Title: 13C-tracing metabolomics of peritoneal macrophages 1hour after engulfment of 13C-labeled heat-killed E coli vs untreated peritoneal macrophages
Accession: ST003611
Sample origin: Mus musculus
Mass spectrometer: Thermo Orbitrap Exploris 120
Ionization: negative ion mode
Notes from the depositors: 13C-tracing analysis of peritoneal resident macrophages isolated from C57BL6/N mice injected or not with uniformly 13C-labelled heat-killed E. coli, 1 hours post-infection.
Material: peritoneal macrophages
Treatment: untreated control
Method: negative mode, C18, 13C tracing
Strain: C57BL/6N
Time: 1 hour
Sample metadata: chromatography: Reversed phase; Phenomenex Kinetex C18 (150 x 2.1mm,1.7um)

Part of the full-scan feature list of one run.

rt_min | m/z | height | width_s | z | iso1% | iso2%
0.56 | 445.017 | 2.6e5 | 2 | - | - | -
0.56 | 164.838 | 2.4e5 | 2 | - | - | -
0.56 | 198.918 | 2.4e5 | 3 | - | - | -
0.56 | 166.837 | 2.2e5 | 2 | - | - | -
0.56 | 124.991 | 2.2e5 | 2 | - | - | -
0.56 | 158.939 | 2.2e5 | 2 | - | - | -
0.56 | 173.057 | 2.1e5 | 1 | - | - | -
0.56 | 224.843 | 2.0e5 | 2 | - | - | -
0.56 | 93.021 | 1.9e5 | 28 | - | - | -
0.56 | 203.056 | 1.8e5 | 2 | - | - | -
0.56 | 119.035 | 1.6e5 | 2 | - | - | -
0.56 | 163.025 | 1.6e5 | 2 | - | - | -
0.56 | 425.081 | 1.6e5 | 2 | - | - | -
0.56 | 211.001 | 1.4e5 | 2 | - | - | -
0.56 | 266.005 | 1.3e5 | 3 | - | - | -
0.56 | 379.972 | 1.2e5 | 2 | - | - | -
0.56 | 179.892 | 1.1e5 | 2 | - | - | -
0.56 | 611.144 | 1.1e5 | 3 | - | - | -
0.56 | 326.065 | 1.0e5 | 1 | - | - | -
0.56 | 186.887 | 1.0e5 | 3 | - | - | -
0.56 | 330.870 | 9.8e4 | 2 | - | - | -
0.56 | 200.986 | 9.5e4 | 2 | - | - | -
0.57 | 362.051 | 9.8e5 | 2 | - | - | -
0.57 | 189.040 | 6.7e5 | 2 | - | - | -
0.57 | 122.976 | 6.0e5 | 1 | - | - | -
0.57 | 226.012 | 5.5e5 | 1 | - | - | -
0.57 | 87.009 | 4.8e5 | 2 | - | - | -
0.57 | 352.082 | 3.7e5 | 1 | 1 | 29 | -
0.57 | 304.061 | 3.6e5 | 4 | - | - | -
0.57 | 302.055 | 2.7e5 | 1 | - | - | -
0.57 | 133.991 | 2.7e5 | 1 | - | - | -
0.57 | 351.977 | 2.3e5 | 2 | - | - | -
0.57 | 226.996 | 1.8e5 | 2 | - | - | -
0.57 | 227.838 | 1.8e5 | 2 | - | - | -
0.57 | 144.030 | 1.5e5 | 2 | - | - | -
0.57 | 111.020 | 1.4e5 | 1 | - | - | -
0.57 | 160.842 | 1.3e5 | 1 | - | - | -
0.57 | 137.987 | 1.3e5 | 2 | - | - | -
0.57 | 116.035 | 1.3e5 | 2 | - | - | -
0.57 | 420.022 | 1.1e5 | 3 | - | - | -
0.57 | 320.056 | 1.1e5 | 2 | - | - | -
0.57 | 187.885 | 1.1e5 | 1 | - | - | -
0.57 | 226.839 | 1.1e5 | 2 | - | - | -
0.57 | 402.038 | 1.0e5 | 2 | - | - | -
0.57 | 477.949 | 1.0e5 | 2 | - | - | -
0.57 | 293.992 | 9.7e4 | 2 | - | - | -
0.57 | 215.056 | 8.8e4 | 3 | - | - | -
0.57 | 404.053 | 7.4e5 | 2 | - | - | -
0.57 | 183.016 | 3.9e5 | 2 | - | - | -
0.57 | 247.093 | 2.8e5 | 2 | - | - | -
0.57 | 157.062 | 2.0e5 | 2 | - | - | -
0.57 | 211.929 | 1.5e5 | 4 | - | - | -
0.57 | 307.074 | 1.3e5 | 2 | - | - | -
0.57 | 539.949 | 1.3e5 | 2 | - | - | -
0.57 | 272.089 | 1.0e5 | 2 | - | - | -
0.57 | 191.861 | 9.3e4 | 2 | - | - | -
0.57 | 82.954 | 8.5e4 | 1 | - | - | -
0.58 | 140.012 | 5.9e5 | 1 | - | - | -
0.58 | 155.866 | 4.8e5 | 4 | - | - | -
0.58 | 110.976 | 3.4e5 | 2 | - | - | -
0.58 | 218.035 | 1.8e5 | 2 | - | - | -
0.58 | 210.931 | 1.7e5 | 4 | - | - | -
0.58 | 154.869 | 1.2e5 | 4 | - | - | -
0.58 | 157.863 | 1.1e5 | 3 | - | - | -
0.58 | 161.914 | 8.4e4 | 2 | - | - | -
0.58 | 168.043 | 3.0e5 | 2 | - | - | -
0.58 | 237.989 | 2.5e5 | 2 | - | - | -
0.58 | 196.028 | 1.2e5 | 1 | - | - | -
0.58 | 304.034 | 1.2e5 | 1 | - | - | -
0.59 | 165.019 | 6.3e5 | 1 | 1 | 9 | 88
0.59 | 141.017 | 6.1e5 | 1 | - | - | -
0.59 | 383.966 | 1.2e5 | 2 | - | - | -
0.59 | 280.036 | 1.2e5 | 2 | - | - | -
0.59 | 138.890 | 1.0e5 | 4 | - | - | -
0.59 | 366.104 | 8.3e4 | 2 | - | - | -
0.59 | 404.015 | 2.1e5 | 1 | - | - | -
0.59 | 98.025 | 1.9e5 | 35 | - | - | -
0.59 | 197.808 | 1.1e5 | 2 | - | - | -
0.59 | 195.811 | 1.0e5 | 2 | - | - | -
0.60 | 189.004 | 3.5e5 | 1 | - | - | -
0.60 | 445.981 | 2.7e5 | 1 | - | - | -
0.60 | 202.987 | 1.1e5 | 3 | - | - | -
0.60 | 471.071 | 1.0e6 | 1 | - | - | -
0.60 | 217.003 | 6.2e5 | 4 | - | - | -
0.60 | 243.966 | 4.6e5 | 3 | - | - | -
0.60 | 305.018 | 2.5e5 | 1 | - | - | -
0.60 | 214.049 | 2.2e5 | 1 | - | - | -
0.60 | 431.091 | 2.2e5 | 1 | - | - | -
0.60 | 288.929 | 1.8e5 | 1 | - | - | -
0.60 | 173.082 | 1.5e5 | 2 | - | - | -
0.60 | 79.957 | 1.4e5 | 2 | - | - | -
0.60 | 183.963 | 1.0e5 | 2 | - | - | -
0.60 | 239.017 | 8.5e4 | 2 | - | - | -
0.60 | 472.014 | 9.1e5 | 1 | - | - | -
0.60 | 88.040 | 5.9e5 | 1 | - | - | -
0.60 | 104.035 | 4.6e5 | 2 | - | - | -
0.60 | 346.999 | 3.5e5 | 1 | - | - | -
0.60 | 597.028 | 3.3e5 | 1 | - | - | -
0.60 | 181.966 | 3.1e5 | 3 | - | - | -
0.60 | 131.046 | 2.4e5 | 2 | - | - | -
